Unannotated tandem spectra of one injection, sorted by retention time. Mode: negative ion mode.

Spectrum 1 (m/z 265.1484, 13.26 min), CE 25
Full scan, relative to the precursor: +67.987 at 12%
strong (>30%): 265.1470
medium (5-30%): 81.9502 97.4778 104.6750 219.8451

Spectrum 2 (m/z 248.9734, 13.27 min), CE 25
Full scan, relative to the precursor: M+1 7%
strong (>30%): 248.9731
weak (<5%): 112.9844

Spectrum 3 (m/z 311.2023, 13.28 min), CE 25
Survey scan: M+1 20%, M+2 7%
strong (>30%): 174.9553 311.1989
medium (5-30%): 75.9401 146.9599 149.0965

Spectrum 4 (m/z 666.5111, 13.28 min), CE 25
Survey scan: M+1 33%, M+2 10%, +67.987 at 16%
strong (>30%): 152.9951 241.2170 288.2925 377.2086 395.2180 666.5089
medium (5-30%): 78.9569 168.1452 318.1090

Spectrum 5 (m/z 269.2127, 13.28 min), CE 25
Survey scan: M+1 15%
strong (>30%): 269.2121
medium (5-30%): 173.7904

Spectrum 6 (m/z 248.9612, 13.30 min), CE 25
strong (>30%): 112.9843

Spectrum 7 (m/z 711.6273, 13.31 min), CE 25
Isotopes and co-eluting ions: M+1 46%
strong (>30%): 97.4775
medium (5-30%): 95.5196 95.7765 111.4422 122.5832 261.8418 318.6478 465.5132 469.3013

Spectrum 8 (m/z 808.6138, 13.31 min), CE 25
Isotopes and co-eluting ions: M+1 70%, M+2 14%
strong (>30%): 100.9323 115.9195 158.9746
medium (5-30%): 268.9211 276.0871 281.8774 305.3430 770.1851
weak (<5%): 100.8808

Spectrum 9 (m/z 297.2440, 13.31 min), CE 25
strong (>30%): 92.9266 102.9549 297.2429
medium (5-30%): 78.0646 92.0690 216.1890 219.7846

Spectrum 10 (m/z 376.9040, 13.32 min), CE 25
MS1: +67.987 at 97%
strong (>30%): 104.9525
medium (5-30%): 82.6385 97.1669 197.5885 220.9981 340.5983

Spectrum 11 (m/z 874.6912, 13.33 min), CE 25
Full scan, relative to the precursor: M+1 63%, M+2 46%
strong (>30%): 97.4748 97.4817 99.4559 105.6178 131.9477 185.3209 202.2829 205.1817 255.7995

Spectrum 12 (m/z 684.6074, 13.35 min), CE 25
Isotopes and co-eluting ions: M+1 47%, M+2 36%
strong (>30%): 84.6159 97.3753 97.4748 97.4813 121.3364 164.0502 532.4897 655.5657

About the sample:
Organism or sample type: Homo sapiens
Acquired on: Thermo Q Exactive Orbitrap
Run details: a blank or control run
Study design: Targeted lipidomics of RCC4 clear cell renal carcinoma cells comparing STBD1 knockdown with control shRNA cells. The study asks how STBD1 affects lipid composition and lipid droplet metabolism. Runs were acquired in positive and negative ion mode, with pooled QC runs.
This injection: strain: RCC4; method: negative ion mode; material: renal cancer cells; genotype: control shRNA (shNC); extract: methanol-chloroform lipid extraction; medium: DMEM with 10% fetal bovine serum
Study: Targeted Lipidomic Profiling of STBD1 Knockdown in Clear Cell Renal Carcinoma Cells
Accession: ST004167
